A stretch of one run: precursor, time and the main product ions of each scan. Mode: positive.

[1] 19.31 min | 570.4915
DOMINANT: [553.4794 554.5433]
INTERMEDIATE: [371.2848]

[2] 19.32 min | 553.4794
DOMINANT: [371.3070]
INTERMEDIATE: [133.0854 177.2134 221.2425 265.2482 271.2114 315.2592 372.3426 465.3729 509.4600]

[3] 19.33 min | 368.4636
DOMINANT: [315.3500 333.3942 351.4190]
INTERMEDIATE: [125.1435 139.1651 165.1734 207.2451 221.2705 235.2505 277.2939]

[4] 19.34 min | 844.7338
DOMINANT: [783.8801 793.0480 826.8073 827.6329]
INTERMEDIATE: [345.1210 431.2767 517.3223 741.2286 749.9092 793.9642]

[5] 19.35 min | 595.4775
DOMINANT: [133.1539 177.1930 265.2089 313.3686 357.2253 371.3112 507.4873]
INTERMEDIATE: [221.1721 372.3676 551.4871]

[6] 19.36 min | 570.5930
DOMINANT: [553.5418 554.5101]
INTERMEDIATE: [371.2925]

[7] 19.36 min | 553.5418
DOMINANT: [371.2958]
INTERMEDIATE: [133.1215 177.1589 221.2268 265.1664 271.2215 283.2409 315.2872 372.2932 465.4652]

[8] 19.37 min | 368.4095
DOMINANT: [333.3523 350.3867 351.3065]
INTERMEDIATE: [165.1547 221.2162 249.2560]
MINOR: [125.1547 179.2204 237.2091]

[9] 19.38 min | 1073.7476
DOMINANT: [406.4859 689.7056 1038.6033 1046.5215 1050.0065 1053.6121 1054.9674 1055.8768 1056.8723 1071.5619]

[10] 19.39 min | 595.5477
DOMINANT: [133.1502 177.1424 313.3346 357.2614 371.3759 507.4605 551.5201]
INTERMEDIATE: [221.2011 265.2372 309.2456]

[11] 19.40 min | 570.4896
DOMINANT: [553.3855 554.4659]
INTERMEDIATE: [371.2540]

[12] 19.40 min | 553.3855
DOMINANT: [371.3355]
INTERMEDIATE: [177.0956 221.2177 265.3036 271.2326 309.2390 315.2286 372.3729 465.4849 509.3723]

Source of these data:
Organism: Natrarchaeobius chitinivorans
Acquired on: LTQ XL
This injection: setting: hypersaline lake isolate; material: archaeal biomass lipid extract
Project: Lipidome of archaea From Hypersaline Lakes2
Repository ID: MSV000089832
